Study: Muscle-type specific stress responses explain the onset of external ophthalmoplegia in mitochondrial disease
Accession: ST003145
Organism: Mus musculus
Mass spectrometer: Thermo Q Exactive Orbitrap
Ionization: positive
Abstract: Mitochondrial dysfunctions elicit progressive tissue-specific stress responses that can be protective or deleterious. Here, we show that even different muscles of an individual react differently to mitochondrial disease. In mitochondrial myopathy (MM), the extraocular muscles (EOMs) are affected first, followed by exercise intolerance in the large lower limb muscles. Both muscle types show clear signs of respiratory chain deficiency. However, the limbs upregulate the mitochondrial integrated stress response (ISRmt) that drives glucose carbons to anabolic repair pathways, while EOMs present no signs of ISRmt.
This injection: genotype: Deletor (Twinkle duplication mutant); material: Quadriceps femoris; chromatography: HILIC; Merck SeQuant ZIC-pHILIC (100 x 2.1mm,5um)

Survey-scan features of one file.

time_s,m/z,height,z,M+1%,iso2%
4,168.158,1.2e5,-,-,-
12,114.066,1.7e6,-,-,-
12,82.053,1.6e6,-,-,-
12,104.071,5.7e5,-,-,-
26,114.066,2.0e6,-,-,-
26,139.123,5.1e5,-,-,-
26,193.134,1.7e5,-,-,-
35,61.040,9.4e5,-,-,-
35,128.949,1.4e5,-,-,-
41,82.053,1.9e6,-,-,-
41,81.045,7.3e5,-,-,-
41,100.076,6.8e5,-,-,-
43,61.040,8.9e5,-,-,-
60,82.053,1.5e6,-,-,-
60,106.972,1.0e6,-,-,-
60,104.071,7.4e5,-,-,-
67,61.040,9.9e5,-,-,-
67,123.055,6.7e5,-,-,-
67,139.123,3.8e5,-,-,-
68,81.045,6.6e5,-,-,-
68,212.033,1.4e5,-,-,-
74,144.982,2.0e5,-,-,-
75,208.939,2.6e5,-,-,-
75,215.126,2.1e5,1,10,-
78,128.950,2.3e5,-,-,-
79,118.086,2.0e6,-,-,-
79,106.972,1.1e6,-,-,-
79,105.043,5.0e5,-,-,-
81,128.960,1.4e5,-,-,-
83,128.959,1.7e5,-,-,-
85,273.167,2.0e5,-,-,-
86,82.053,1.7e6,-,-,-
86,114.066,1.6e6,-,-,-
86,129.957,2.9e5,-,-,-
86,128.949,2.2e5,-,-,-
87,81.045,6.5e5,1,7,-
87,128.950,2.1e5,-,-,-
87,132.077,1.4e5,-,-,-
91,380.901,4.0e5,-,-,-
91,128.958,2.0e5,-,-,-
91,358.893,1.1e5,-,-,-
92,402.883,3.0e5,-,-,-
92,486.865,1.3e5,-,-,-
93,526.884,2.0e5,-,-,-
93,548.866,1.3e5,-,-,-
94,274.911,2.5e6,1,2,2
94,118.086,1.9e6,-,-,-
94,296.919,1.1e6,-,-,-
94,318.900,8.0e5,-,-,-
94,104.071,7.6e5,-,-,-
94,212.936,6.9e5,-,-,-
94,252.929,6.2e5,-,-,-
94,59.061,6.2e5,-,-,-
94,274.936,3.4e5,-,-,-
94,464.883,2.2e5,-,-,-
94,380.875,1.9e5,-,-,-
94,130.958,1.9e5,-,-,-
94,358.919,1.6e5,-,-,-
94,331.210,1.5e5,-,-,-
95,340.882,7.4e5,1,4,-
95,424.865,1.2e5,-,-,-
101,323.528,2.1e5,3,59,-
102,426.322,1.7e5,2,48,-
104,290.189,8.2e5,3,53,-
104,347.427,3.5e5,-,-,-
104,412.306,3.0e5,2,66,-
104,290.591,3.0e5,-,-,-
104,267.785,2.0e5,-,-,-
104,370.233,1.9e5,-,-,-
104,202.108,1.6e5,-,-,-
105,350.207,8.4e5,2,42,-
105,568.458,7.4e5,1,38,-
105,292.192,5.9e5,-,-,-
105,292.443,4.8e5,-,-,-
105,347.227,3.8e5,-,-,-
105,666.368,3.8e5,1,44,-
105,391.495,3.0e5,-,-,-
105,324.621,2.8e5,-,-,-
105,324.420,2.5e5,-,-,-
105,290.792,2.5e5,-,-,-
105,347.628,2.5e5,-,-,-
105,370.033,1.6e5,-,-,-
105,379.228,1.5e5,-,-,-
105,328.200,1.5e5,-,-,-
105,320.700,1.3e5,-,-,-
106,540.426,1.5e6,1,30,-
106,357.215,1.4e6,2,40,-
106,362.987,1.2e6,2,48,-
106,363.238,9.7e5,-,-,-
106,294.861,9.5e5,3,50,-
106,334.479,9.0e5,2,42,-
106,434.780,8.2e5,2,45,-
106,334.730,6.7e5,2,24,-
106,621.309,6.4e5,-,-,-
106,263.684,5.4e5,-,-,-
106,263.935,4.0e5,-,-,-
106,434.033,3.7e5,-,-,-
106,405.524,3.6e5,-,-,-
106,372.220,3.3e5,-,-,-
106,362.298,3.3e5,2,48,-
106,427.378,3.0e5,-,-,-
106,391.746,2.5e5,-,-,-
106,417.159,2.3e5,-,-,-
106,416.374,2.1e5,-,-,-
106,462.289,2.1e5,-,-,-
106,421.329,1.8e5,-,-,-
106,365.212,1.8e5,-,-,-
106,682.363,1.8e5,-,-,-
106,448.247,1.8e5,-,-,-
106,332.872,1.7e5,-,-,-
106,386.363,1.7e5,-,-,-
106,444.405,1.7e5,-,-,-
106,521.657,1.6e5,-,-,-
106,708.511,1.5e5,-,-,-
106,470.421,1.3e5,-,-,-
106,304.865,1.2e5,-,-,-
107,293.191,2.7e6,1,8,18
107,654.332,2.1e6,1,39,-
107,256.851,1.8e6,3,43,-
107,351.243,1.7e6,3,66,-
107,680.480,1.5e6,1,47,14
107,389.254,1.3e6,3,79,-
107,714.469,1.2e6,1,42,12
107,801.552,8.0e5,1,63,21
107,483.647,7.6e5,3,78,-
107,663.454,4.4e5,1,45,-
107,433.781,4.3e5,-,-,-
107,383.400,3.5e5,-,-,-
107,405.274,3.3e5,2,67,-
107,427.265,3.1e5,3,66,-
107,583.879,3.0e5,-,-,-
107,637.306,2.6e5,-,-,-
107,659.287,2.6e5,-,-,-
107,332.185,2.4e5,-,-,-
107,324.821,2.4e5,-,-,-
107,446.305,2.3e5,-,-,-
107,428.373,2.3e5,-,-,-
107,369.337,2.1e5,-,-,-
107,363.739,2.0e5,-,-,-
107,449.361,1.8e5,-,-,-
107,487.263,1.8e5,-,-,-
107,730.463,1.6e5,-,-,-
107,462.321,1.6e5,-,-,-
107,498.804,1.5e5,2,100,-
107,719.424,1.5e5,-,-,-
107,462.540,1.5e5,-,-,-
107,416.268,1.2e5,-,-,-
107,644.295,1.1e5,-,-,-
107,484.788,1.1e5,-,-,-
108,441.788,1.4e6,2,48,-
108,445.636,6.8e5,3,131,-
108,404.283,6.1e5,-,-,-
108,399.347,3.8e5,-,-,-
108,322.212,3.4e5,-,-,-
108,343.199,3.3e5,-,-,-
108,540.029,2.3e5,-,-,-
108,578.040,2.2e5,-,-,-
108,534.286,2.2e5,-,-,-
108,510.318,2.1e5,-,-,-
108,397.332,1.9e5,-,-,-
108,400.378,1.5e5,-,-,-
108,642.436,1.2e5,-,-,-
108,411.347,1.2e5,-,-,-
110,329.243,1.3e6,-,-,-
110,484.316,3.7e5,-,-,-
110,358.332,3.0e5,-,-,-
110,385.331,2.6e5,-,-,-
110,430.389,1.9e5,-,-,-
111,391.284,5.8e5,-,-,-
111,526.361,5.8e5,2,63,-
111,583.378,5.0e5,-,-,-
111,342.238,4.4e5,-,-,-
111,391.316,4.3e5,-,-,-
111,421.310,3.7e5,-,-,-
111,400.342,3.6e5,-,-,-
111,372.347,3.5e5,-,-,-
111,426.265,2.9e5,-,-,-
111,346.241,2.7e5,-,-,-
112,381.298,2.7e6,1,25,-
112,355.369,2.0e6,1,24,-
112,263.237,1.9e6,-,-,-
112,344.316,1.8e6,1,24,-
112,434.291,1.8e6,1,23,-
112,327.290,1.8e6,1,18,-
112,376.342,1.8e6,1,24,-
112,506.254,1.5e6,1,29,-
112,360.324,1.2e6,1,26,-
112,105.042,1.1e6,-,-,-
112,341.305,9.6e5,-,-,-
112,341.269,8.8e5,-,-,-
112,293.693,7.7e5,2,27,-
112,337.330,6.7e5,-,-,-
112,489.228,6.6e5,-,-,-
112,386.326,6.6e5,1,24,-
112,372.311,6.5e5,-,-,-
112,636.593,6.2e5,-,-,-
112,485.289,5.8e5,-,-,-
112,349.271,5.2e5,-,-,-
112,363.251,5.0e5,-,-,-
112,371.316,4.8e5,-,-,-
